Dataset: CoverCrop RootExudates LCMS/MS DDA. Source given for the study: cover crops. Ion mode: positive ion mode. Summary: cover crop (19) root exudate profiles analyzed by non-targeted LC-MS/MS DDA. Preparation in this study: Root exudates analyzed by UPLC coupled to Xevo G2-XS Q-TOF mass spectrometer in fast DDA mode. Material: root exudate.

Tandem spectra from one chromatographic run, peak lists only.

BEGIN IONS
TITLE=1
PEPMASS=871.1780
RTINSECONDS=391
871.177 100
455.062 13
853.179 5
456.063 3
832.204 2
854.183 2
661.127 2
455.084 2
455.152 2
453.083 1
END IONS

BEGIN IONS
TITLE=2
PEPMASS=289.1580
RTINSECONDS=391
173.065 100
105.037 58
243.089 39
149.029 36
204.973 36
105.026 32
168.001 30
204.989 30
200.156 27
193.056 26
END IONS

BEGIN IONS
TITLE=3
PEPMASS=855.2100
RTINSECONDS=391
439.101 100
440.103 13
855.200 8
837.176 2
252.111 1
END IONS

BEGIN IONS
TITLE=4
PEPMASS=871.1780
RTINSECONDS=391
871.177 100
455.058 7
854.177 4
440.103 4
455.082 4
640.304 4
525.166 3
807.205 3
473.084 3
542.348 2
END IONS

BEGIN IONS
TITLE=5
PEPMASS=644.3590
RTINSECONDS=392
616.400 100
201.061 96
612.310 82
360.236 75
207.064 72
367.115 56
577.263 55
377.118 52
362.177 51
380.231 51
END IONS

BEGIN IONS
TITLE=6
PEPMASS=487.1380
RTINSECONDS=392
149.025 100
207.066 66
205.052 39
223.060 22
371.082 15
189.058 14
353.068 14
263.084 14
223.074 13
281.101 12
END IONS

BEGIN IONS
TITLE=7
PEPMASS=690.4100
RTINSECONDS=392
99.043 100
99.049 79
133.086 72
207.075 67
690.410 61
205.116 49
676.930 44
337.190 43
673.401 43
673.430 42
END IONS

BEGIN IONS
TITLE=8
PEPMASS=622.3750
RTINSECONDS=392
604.382 100
594.402 50
407.207 34
605.388 34
225.100 30
299.206 23
523.339 23
550.371 17
495.323 16
317.212 15
END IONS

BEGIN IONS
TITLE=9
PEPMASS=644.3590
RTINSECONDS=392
309.076 100
556.014 91
576.287 91
387.189 87
301.153 68
599.337 68
631.775 63
208.072 59
133.085 58
367.119 54
END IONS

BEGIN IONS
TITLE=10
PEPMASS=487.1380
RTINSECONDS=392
207.070 100
149.025 96
205.054 50
447.190 26
189.054 24
223.064 24
179.069 19
356.087 19
197.070 18
389.079 17
END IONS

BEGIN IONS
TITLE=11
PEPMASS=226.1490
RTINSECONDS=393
83.085 100
126.093 43
83.093 39
126.087 37
144.104 34
126.099 34
98.967 26
55.055 23
184.196 23
98.962 16
END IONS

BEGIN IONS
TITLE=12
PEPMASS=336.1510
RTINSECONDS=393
254.098 100
279.161 60
245.102 54
221.121 52
181.083 37
292.098 35
319.197 34
123.076 28
246.093 27
221.109 25
END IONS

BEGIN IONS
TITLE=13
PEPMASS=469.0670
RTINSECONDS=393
325.043 100
204.982 56
406.816 44
149.024 43
429.103 40
197.154 36
187.001 29
114.093 27
263.028 24
207.067 23
END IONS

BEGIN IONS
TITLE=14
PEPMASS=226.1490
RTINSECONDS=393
126.092 100
83.085 95
55.055 48
144.104 41
83.092 35
91.058 18
98.962 15
180.084 12
127.092 12
98.095 11
END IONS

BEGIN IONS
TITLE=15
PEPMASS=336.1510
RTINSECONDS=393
279.156 100
254.111 47
196.103 44
221.112 36
107.085 30
255.212 29
257.181 29
221.124 28
191.075 25
153.067 24
END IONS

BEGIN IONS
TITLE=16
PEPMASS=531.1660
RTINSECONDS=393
281.101 100
233.088 72
237.077 70
211.065 50
149.023 48
371.230 46
189.054 46
501.258 43
339.141 43
513.233 39
END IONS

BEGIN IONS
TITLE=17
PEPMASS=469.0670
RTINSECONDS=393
187.004 100
99.045 85
193.045 84
411.204 81
114.092 69
325.045 67
231.124 64
204.108 62
193.061 61
228.178 59
END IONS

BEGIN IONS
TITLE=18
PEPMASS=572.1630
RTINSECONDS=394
456.107 100
513.143 98
189.060 94
207.067 92
514.137 92
341.065 74
231.065 66
149.032 63
230.050 59
196.139 54
END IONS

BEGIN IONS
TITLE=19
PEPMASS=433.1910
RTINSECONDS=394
351.230 100
415.208 50
207.071 45
393.191 36
373.167 36
229.054 31
355.214 30
387.214 28
269.151 27
345.217 26
END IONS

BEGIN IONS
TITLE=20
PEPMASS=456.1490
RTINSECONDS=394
265.115 100
207.068 53
149.023 49
265.105 49
216.059 34
336.116 31
266.113 18
325.169 18
340.171 14
421.148 14
END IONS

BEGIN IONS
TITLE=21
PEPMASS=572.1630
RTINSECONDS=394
514.142 100
207.066 47
231.053 38
230.046 36
265.105 35
411.056 35
383.237 34
323.217 34
532.186 33
531.258 32
END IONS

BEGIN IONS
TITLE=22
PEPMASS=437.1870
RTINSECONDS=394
419.229 100
233.077 75
349.233 74
149.020 72
107.093 71
213.076 45
377.204 42
193.085 40
112.101 38
245.103 38
END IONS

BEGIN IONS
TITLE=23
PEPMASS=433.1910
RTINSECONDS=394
433.190 100
351.238 81
411.201 63
351.222 62
345.211 55
229.049 40
345.193 38
335.205 35
333.193 34
269.144 30
END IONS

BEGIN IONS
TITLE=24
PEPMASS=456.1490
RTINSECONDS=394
265.109 100
149.024 83
207.068 81
215.057 57
340.163 45
216.055 32
456.143 27
352.122 26
366.172 21
335.114 21
END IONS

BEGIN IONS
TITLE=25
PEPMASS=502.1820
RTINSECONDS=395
331.118 100
403.103 55
229.048 52
461.146 18
404.106 11
207.069 11
414.129 10
192.102 10
207.058 8
332.116 6
END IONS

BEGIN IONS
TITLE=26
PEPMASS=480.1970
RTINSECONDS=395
265.107 100
207.065 91
149.025 52
207.073 30
208.072 16
189.057 16
238.142 12
266.110 11
392.272 9
247.098 9
END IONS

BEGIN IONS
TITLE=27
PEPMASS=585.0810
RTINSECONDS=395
411.048 100
207.066 68
551.815 37
512.861 36
245.021 31
85.035 27
241.106 26
265.118 26
528.732 22
470.090 22
END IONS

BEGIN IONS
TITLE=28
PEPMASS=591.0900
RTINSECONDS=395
475.095 100
207.066 43
229.044 21
425.086 16
417.046 15
537.260 14
149.024 14
417.070 13
251.093 12
514.161 11
END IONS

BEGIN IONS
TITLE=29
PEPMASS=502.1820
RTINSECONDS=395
331.118 100
403.103 73
229.050 51
207.070 30
461.140 22
332.118 21
192.102 17
404.100 10
230.050 9
461.159 8
END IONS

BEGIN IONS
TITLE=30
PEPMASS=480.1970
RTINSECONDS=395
207.066 100
265.105 66
149.021 23
149.028 19
265.121 19
170.120 14
266.110 11
171.043 9
208.081 9
421.267 8
END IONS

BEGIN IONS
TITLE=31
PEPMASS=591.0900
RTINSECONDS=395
475.101 100
207.070 81
229.051 39
417.053 26
149.030 24
476.094 23
484.682 21
399.100 19
251.089 18
475.078 17
END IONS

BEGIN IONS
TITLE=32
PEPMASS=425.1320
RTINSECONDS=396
247.057 100
305.102 89
367.112 78
219.103 62
367.129 31
408.177 28
389.252 27
149.021 23
183.991 21
237.092 21
END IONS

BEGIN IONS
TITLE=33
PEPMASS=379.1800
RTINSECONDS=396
291.197 100
317.210 52
361.204 43
273.192 39
321.209 27
265.149 26
149.026 23
251.136 22
292.207 21
207.063 17
END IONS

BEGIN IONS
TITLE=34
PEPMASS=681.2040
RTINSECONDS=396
265.113 100
467.657 59
385.138 47
623.192 46
664.224 46
663.203 42
453.132 36
265.091 34
229.046 31
672.534 31
END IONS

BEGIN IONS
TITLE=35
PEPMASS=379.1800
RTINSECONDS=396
361.203 100
273.183 96
291.202 85
291.187 79
123.091 53
361.188 48
317.206 45
159.027 43
273.194 40
312.664 38
END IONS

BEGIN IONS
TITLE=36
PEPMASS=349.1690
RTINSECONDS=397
331.190 100
261.187 83
275.165 44
287.204 32
291.156 32
303.194 32
138.999 28
303.206 26
188.988 25
221.118 25
END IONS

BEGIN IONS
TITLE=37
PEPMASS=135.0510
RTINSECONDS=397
107.050 100
77.039 22
91.054 14
115.057 14
108.053 11
79.055 8
77.043 7
95.051 6
119.049 3
119.030 3
END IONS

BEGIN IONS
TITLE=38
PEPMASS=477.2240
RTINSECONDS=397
207.063 100
149.023 47
477.222 44
295.119 30
193.053 19
459.230 14
337.230 14
338.217 14
251.089 14
377.260 13
END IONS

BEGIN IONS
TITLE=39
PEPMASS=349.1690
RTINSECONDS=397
309.122 100
232.995 100
165.029 96
309.135 88
125.098 78
124.080 76
261.190 76
331.193 64
193.078 63
134.034 56
END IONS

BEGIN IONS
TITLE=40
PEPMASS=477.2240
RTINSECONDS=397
207.064 100
149.025 82
295.118 25
443.136 23
443.154 20
459.194 17
385.086 16
385.102 14
459.245 13
338.232 12
END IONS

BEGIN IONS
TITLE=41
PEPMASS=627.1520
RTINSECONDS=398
229.048 100
265.111 48
207.068 28
317.067 12
375.113 8
403.108 7
609.152 6
609.186 6
454.127 6
171.001 5
END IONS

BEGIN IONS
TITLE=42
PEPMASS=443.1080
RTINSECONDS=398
149.026 100
341.066 68
189.055 35
193.049 33
385.092 30
149.016 20
297.042 18
233.082 8
342.068 8
385.107 7
END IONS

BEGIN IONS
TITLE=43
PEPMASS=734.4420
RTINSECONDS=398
717.430 100
734.445 93
133.085 74
99.043 73
231.158 43
117.057 38
117.051 36
375.242 34
161.081 32
231.167 30
END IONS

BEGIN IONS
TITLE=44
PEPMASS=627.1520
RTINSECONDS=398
229.050 100
265.106 44
207.068 18
171.008 11
425.474 8
266.119 8
461.164 7
552.166 6
404.107 6
545.363 5
END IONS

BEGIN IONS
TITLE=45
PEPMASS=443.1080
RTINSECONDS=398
149.025 100
189.057 44
341.073 37
341.061 32
193.049 28
385.095 28
297.043 21
184.123 15
265.110 12
150.034 11
END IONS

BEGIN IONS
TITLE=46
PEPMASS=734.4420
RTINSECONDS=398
717.430 100
133.087 56
99.044 54
734.449 48
177.113 36
622.758 33
131.068 29
113.103 26
207.054 25
718.428 25
END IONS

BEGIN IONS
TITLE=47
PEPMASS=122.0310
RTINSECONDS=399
77.039 100
77.044 37
105.034 17
79.059 6
107.071 2
93.076 2
78.043 2
78.039 1
81.072 1
51.028 1
END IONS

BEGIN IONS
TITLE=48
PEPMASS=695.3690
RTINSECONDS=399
695.371 100
289.171 6
288.090 6
335.200 5
454.322 5
133.098 4
563.302 4
677.226 4
596.927 4
575.223 4
END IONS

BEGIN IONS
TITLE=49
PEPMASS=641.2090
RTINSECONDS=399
265.109 100
207.063 55
149.022 23
247.102 20
208.073 20
207.073 18
341.100 16
489.130 13
641.205 11
189.051 9
END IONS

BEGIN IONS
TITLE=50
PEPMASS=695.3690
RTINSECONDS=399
516.622 100
207.063 87
177.029 68
593.289 67
133.096 64
347.119 64
666.793 57
679.434 57
638.982 54
556.244 52
END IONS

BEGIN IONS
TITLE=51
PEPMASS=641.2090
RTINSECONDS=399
207.070 100
149.025 32
208.078 30
265.103 29
247.108 14
303.171 14
255.091 13
265.115 13
221.100 12
491.744 11
END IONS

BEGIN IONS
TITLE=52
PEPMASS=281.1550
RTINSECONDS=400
89.034 100
83.086 56
55.054 12
129.069 8
117.047 5
140.112 5
128.110 4
93.075 4
140.104 4
159.103 4
END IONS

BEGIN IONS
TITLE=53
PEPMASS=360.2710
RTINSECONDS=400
249.197 100
167.118 84
250.198 10
168.120 5
85.039 3
250.211 3
112.112 2
168.129 2
85.046 1
251.210 1
END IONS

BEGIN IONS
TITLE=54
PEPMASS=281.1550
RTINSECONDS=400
89.036 100
83.086 50
83.092 11
55.057 4
90.041 4
140.110 3
203.058 3
128.104 3
111.051 3
239.791 3
END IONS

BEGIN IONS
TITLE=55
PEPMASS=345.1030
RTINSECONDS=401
304.173 100
305.178 10
303.166 9
303.177 4
222.091 3
107.080 1
216.086 1
282.188 1
107.095 1
145.104 1
END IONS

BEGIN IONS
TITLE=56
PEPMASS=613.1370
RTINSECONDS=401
265.108 100
595.136 51
596.139 42
498.152 41
509.124 38
251.091 34
595.159 30
524.962 29
533.065 29
305.109 27
END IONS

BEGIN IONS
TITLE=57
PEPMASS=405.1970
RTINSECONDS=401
317.214 100
387.219 43
388.212 35
283.064 29
347.184 23
323.198 22
343.201 22
387.199 22
149.026 21
213.119 19
END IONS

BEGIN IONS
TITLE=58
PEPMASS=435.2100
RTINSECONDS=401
399.205 100
256.078 37
353.167 36
335.215 31
417.232 30
359.022 29
389.227 29
400.210 27
378.203 27
171.125 26
END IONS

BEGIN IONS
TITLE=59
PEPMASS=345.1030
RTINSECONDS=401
304.173 100
303.170 15
305.175 8
204.984 2
137.063 2
287.088 2
239.116 2
285.118 2
318.126 2
109.064 2
END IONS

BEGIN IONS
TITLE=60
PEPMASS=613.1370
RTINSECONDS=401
265.105 100
251.099 95
413.154 42
567.224 38
596.321 34
595.137 32
497.158 28
252.099 27
333.166 27
441.247 26
END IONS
